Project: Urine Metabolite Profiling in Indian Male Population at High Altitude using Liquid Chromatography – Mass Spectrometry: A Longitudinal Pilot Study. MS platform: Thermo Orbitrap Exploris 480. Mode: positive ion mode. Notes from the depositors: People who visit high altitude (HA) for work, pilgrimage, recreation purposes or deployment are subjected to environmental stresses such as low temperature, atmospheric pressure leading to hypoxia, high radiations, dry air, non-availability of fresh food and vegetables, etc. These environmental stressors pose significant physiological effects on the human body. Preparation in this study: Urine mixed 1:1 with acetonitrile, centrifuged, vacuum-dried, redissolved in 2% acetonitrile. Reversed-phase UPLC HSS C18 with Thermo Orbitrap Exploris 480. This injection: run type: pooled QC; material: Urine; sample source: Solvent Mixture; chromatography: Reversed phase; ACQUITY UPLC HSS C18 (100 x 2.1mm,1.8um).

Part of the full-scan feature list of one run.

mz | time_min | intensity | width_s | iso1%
426.0645 | 1.18 | 1.1e7 | 5 | 16
171.1131 | 1.18 | 8.5e6 | 6 | -
319.0665 | 1.18 | 6.4e6 | 10 | 20
230.9905 | 1.18 | 6.0e6 | 7 | -
212.0533 | 1.18 | 6.0e6 | 5 | -
332.1346 | 1.18 | 4.9e6 | 4 | -
408.0540 | 1.18 | 4.0e6 | 5 | -
172.0607 | 1.18 | 3.8e6 | 13 | -
249.0544 | 1.18 | 3.6e6 | 6 | -
114.0690 | 1.18 | 2.9e6 | 17 | -
352.1245 | 1.18 | 2.5e6 | 7 | -
374.1065 | 1.18 | 2.2e6 | 5 | -
316.1033 | 1.18 | 2.1e6 | 6 | -
344.0918 | 1.18 | 1.8e6 | 10 | -
390.0805 | 1.18 | 1.7e6 | 4 | -
168.1134 | 1.20 | 1.5e7 | 5 | 8
229.1510 | 1.20 | 1.3e7 | 5 | -
190.0713 | 1.20 | 7.4e6 | 6 | -
233.1136 | 1.20 | 6.2e6 | 8 | 13
229.1488 | 1.20 | 5.7e6 | 6 | -
240.0955 | 1.20 | 5.2e6 | 8 | -
227.1032 | 1.20 | 4.0e6 | 11 | -
210.0612 | 1.20 | 3.9e6 | 5 | -
334.1139 | 1.20 | 3.3e6 | 6 | 23
162.0586 | 1.20 | 3.2e6 | 6 | -
170.0814 | 1.20 | 3.0e6 | 5 | -
143.0817 | 1.20 | 2.9e6 | 10 | -
260.1246 | 1.20 | 1.8e6 | 11 | -
248.1497 | 1.21 | 1.6e7 | 6 | 9
118.0864 | 1.21 | 1.4e7 | 4 | 4
360.0335 | 1.21 | 1.4e7 | 4 | 11
218.1139 | 1.21 | 1.3e7 | 8 | 10
147.0767 | 1.21 | 1.3e7 | 6 | -
201.0874 | 1.21 | 1.1e7 | 8 | 10
304.0669 | 1.21 | 1.1e7 | 5 | 12
159.0767 | 1.21 | 6.0e6 | 8 | -
132.0657 | 1.21 | 5.5e6 | 7 | -
256.0313 | 1.21 | 5.3e6 | 8 | -
665.1292 | 1.21 | 4.6e6 | 4 | -
499.1173 | 1.21 | 4.5e6 | 5 | 24
286.0563 | 1.21 | 3.5e6 | 5 | -
125.0711 | 1.21 | 3.2e6 | 14 | -
345.1411 | 1.21 | 3.2e6 | 11 | 18
276.0718 | 1.21 | 3.1e6 | 5 | -
229.1647 | 1.21 | 2.9e6 | 8 | -
435.1366 | 1.21 | 2.9e6 | 4 | -
115.0867 | 1.21 | 2.5e6 | 8 | -
169.0587 | 1.21 | 2.4e6 | 5 | -
331.1731 | 1.21 | 2.3e6 | 8 | -
258.0613 | 1.21 | 1.9e6 | 5 | -
179.1182 | 1.23 | 9.9e6 | 5 | 10
121.0398 | 1.23 | 9.1e6 | 6 | -
420.1987 | 1.23 | 6.8e6 | 7 | 22
246.0877 | 1.23 | 3.8e6 | 5 | -
142.0613 | 1.23 | 3.6e6 | 5 | -
244.1296 | 1.23 | 3.4e6 | 5 | -
139.0504 | 1.24 | 1.5e7 | 6 | 6
156.0770 | 1.24 | 1.2e7 | 7 | 7
100.0758 | 1.24 | 9.3e6 | 10 | -
240.1347 | 1.24 | 8.2e6 | 5 | 11
199.0829 | 1.24 | 7.7e6 | 6 | -
317.0807 | 1.24 | 6.6e6 | 8 | 15
171.0880 | 1.24 | 6.1e6 | 5 | -
263.1106 | 1.24 | 5.2e6 | 5 | -
231.1344 | 1.24 | 4.4e6 | 6 | -
173.1400 | 1.24 | 3.8e6 | 5 | -
211.1081 | 1.24 | 2.9e6 | 62 | -
168.0150 | 1.24 | 2.7e6 | 6 | -
256.0700 | 1.24 | 2.6e6 | 8 | -
268.1045 | 1.24 | 2.5e6 | 6 | -
750.3035 | 1.24 | 1.9e6 | 5 | -
229.0324 | 1.24 | 1.9e6 | 5 | -
150.9884 | 1.24 | 1.7e6 | 5 | -
121.0722 | 1.26 | 9.1e6 | 17 | -
305.0985 | 1.26 | 6.9e6 | 6 | 16
156.1022 | 1.26 | 5.3e6 | 5 | -
241.1286 | 1.26 | 5.0e6 | 5 | -
148.0607 | 1.26 | 4.5e6 | 7 | -
374.1314 | 1.26 | 4.3e6 | 6 | 13
327.0804 | 1.26 | 3.4e6 | 7 | -
246.1340 | 1.26 | 2.8e6 | 6 | -
318.1301 | 1.26 | 2.6e6 | 15 | -
271.0931 | 1.26 | 2.6e6 | 4 | -
225.0431 | 1.26 | 2.4e6 | 5 | -
138.0552 | 1.26 | 2.3e6 | 10 | -
343.0544 | 1.26 | 1.8e6 | 7 | -
146.0814 | 1.28 | 1.1e7 | 22 | 5
424.0917 | 1.28 | 7.5e6 | 8 | 17
220.1296 | 1.28 | 5.2e6 | 13 | -
387.1882 | 1.28 | 3.9e6 | 8 | 16
269.1249 | 1.28 | 3.6e6 | 5 | -
245.0959 | 1.28 | 3.6e6 | 6 | -
387.1994 | 1.28 | 3.3e6 | 9 | -
180.1023 | 1.28 | 2.8e6 | 8 | -
306.1553 | 1.28 | 1.9e6 | 14 | -
601.2769 | 1.29 | 5.8e6 | 5 | 52
125.1075 | 1.29 | 2.9e6 | 7 | -
114.0697 | 1.29 | 1.7e6 | 21 | -
213.1238 | 1.31 | 1.5e7 | 12 | 11
420.1259 | 1.31 | 7.7e6 | 7 | 18
257.1137 | 1.31 | 6.0e6 | 12 | -
242.0665 | 1.31 | 4.8e6 | 7 | 10
116.1071 | 1.31 | 4.7e6 | 3 | -
190.0531 | 1.31 | 2.4e6 | 4 | -
442.1078 | 1.31 | 2.3e6 | 7 | -
303.0690 | 1.31 | 2.1e6 | 4 | -
197.0060 | 1.31 | 1.9e6 | 5 | -
399.0696 | 1.31 | 1.8e6 | 5 | -
214.1191 | 1.32 | 1.6e7 | 6 | 11
275.1243 | 1.32 | 1.1e7 | 6 | 9
421.1463 | 1.32 | 8.4e6 | 8 | 18
115.0701 | 1.32 | 8.0e6 | 9 | -
200.1034 | 1.32 | 6.6e6 | 6 | -
227.1395 | 1.32 | 6.4e6 | 8 | -
152.0570 | 1.32 | 5.3e6 | 5 | -
137.0599 | 1.32 | 3.7e6 | 5 | -
383.0956 | 1.32 | 2.9e6 | 7 | -
378.1403 | 1.32 | 2.7e6 | 7 | -
217.1551 | 1.32 | 2.3e6 | 5 | -
442.2081 | 1.32 | 2.1e6 | 6 | -
203.1030 | 1.32 | 1.8e6 | 8 | -
167.0707 | 1.32 | 1.8e6 | 7 | -
230.0460 | 1.34 | 7.4e6 | 9 | -
463.1689 | 1.34 | 5.7e6 | 8 | 25
225.0875 | 1.34 | 3.9e6 | 6 | -
176.0920 | 1.34 | 2.4e6 | 5 | -
343.0642 | 1.34 | 2.4e6 | 8 | -
112.0871 | 1.34 | 1.9e6 | 6 | -
288.1195 | 1.36 | 1.1e7 | 17 | 14
101.0599 | 1.36 | 9.6e6 | 5 | -
568.1704 | 1.36 | 8.1e6 | 8 | 22
221.0925 | 1.36 | 7.8e6 | 6 | 9
161.1054 | 1.36 | 5.5e6 | 6 | -
528.1392 | 1.36 | 4.5e6 | 8 | -
627.1824 | 1.36 | 3.3e6 | 5 | -
188.0921 | 1.36 | 3.1e6 | 8 | -
168.1021 | 1.36 | 2.7e6 | 4 | -
190.0536 | 1.37 | 1.4e7 | 9 | 6
271.1406 | 1.37 | 3.1e6 | 6 | -
132.0480 | 1.37 | 2.8e6 | 6 | -
186.1128 | 1.37 | 2.7e6 | 7 | -
230.1027 | 1.37 | 2.0e6 | 5 | -
199.1445 | 1.37 | 1.9e6 | 5 | -
529.1342 | 1.39 | 1.1e7 | 6 | 20
223.0210 | 1.39 | 1.0e7 | 7 | 7
256.0933 | 1.39 | 9.8e6 | 14 | 10
182.1291 | 1.39 | 7.0e6 | 6 | -
150.0916 | 1.39 | 6.3e6 | 6 | 13
168.1022 | 1.39 | 5.6e6 | 3 | -
455.1163 | 1.39 | 4.5e6 | 6 | 21
323.0808 | 1.39 | 3.1e6 | 6 | -
304.0669 | 1.39 | 3.1e6 | 8 | -
415.1213 | 1.39 | 2.3e6 | 7 | 28
162.0586 | 1.39 | 2.3e6 | 11 | -
375.1594 | 1.39 | 2.2e6 | 6 | -
270.0412 | 1.39 | 2.2e6 | 5 | -
195.0260 | 1.39 | 2.0e6 | 6 | -
290.1603 | 1.39 | 1.8e6 | 6 | -
122.0272 | 1.39 | 1.8e6 | 8 | -
158.0814 | 1.41 | 1.6e7 | 6 | -
229.1188 | 1.41 | 5.0e6 | 14 | -
466.1500 | 1.41 | 1.8e6 | 9 | -
159.1495 | 1.42 | 1.6e7 | 5 | 8
503.1512 | 1.42 | 6.8e6 | 5 | 24
274.1039 | 1.42 | 4.9e6 | 21 | -
542.1878 | 1.42 | 4.8e6 | 5 | 31
176.0920 | 1.42 | 4.5e6 | 8 | -
512.1556 | 1.42 | 3.9e6 | 8 | 21
314.0924 | 1.42 | 3.4e6 | 5 | -
443.0977 | 1.42 | 2.7e6 | 7 | -
486.1728 | 1.42 | 2.3e6 | 5 | 27
166.0502 | 1.42 | 2.0e6 | 6 | -
429.1336 | 1.42 | 1.8e6 | 5 | -
797.1781 | 1.42 | 1.7e6 | 5 | -
502.1565 | 1.44 | 5.6e6 | 10 | -
470.1302 | 1.44 | 3.4e6 | 8 | 27
771.1955 | 1.44 | 2.8e6 | 5 | 48
564.1390 | 1.44 | 2.0e6 | 5 | -
258.1089 | 1.45 | 1.3e7 | 6 | 11
147.0443 | 1.45 | 7.7e6 | 8 | 11
123.0442 | 1.45 | 7.5e6 | 7 | -
121.0725 | 1.45 | 5.6e6 | 7 | -
245.1612 | 1.45 | 5.2e6 | 5 | -
119.0493 | 1.45 | 5.1e6 | 7 | 10
171.0898 | 1.45 | 4.5e6 | 6 | -
515.2107 | 1.45 | 4.3e6 | 4 | -
136.0619 | 1.45 | 3.4e6 | 5 | -
171.1131 | 1.45 | 3.2e6 | 6 | -
271.0930 | 1.45 | 2.9e6 | 5 | -
164.0742 | 1.45 | 2.3e6 | 7 | -
129.0661 | 1.45 | 2.3e6 | 7 | -
286.0926 | 1.45 | 2.1e6 | 6 | -
745.2127 | 1.45 | 2.0e6 | 4 | -
227.0780 | 1.45 | 1.7e6 | 12 | -
100.0759 | 1.47 | 8.1e6 | 4 | -
427.1945 | 1.47 | 7.3e6 | 5 | -
138.0915 | 1.47 | 5.7e6 | 4 | -
142.0977 | 1.47 | 4.6e6 | 5 | -
187.1444 | 1.47 | 3.7e6 | 7 | -
371.1682 | 1.47 | 2.8e6 | 5 | -
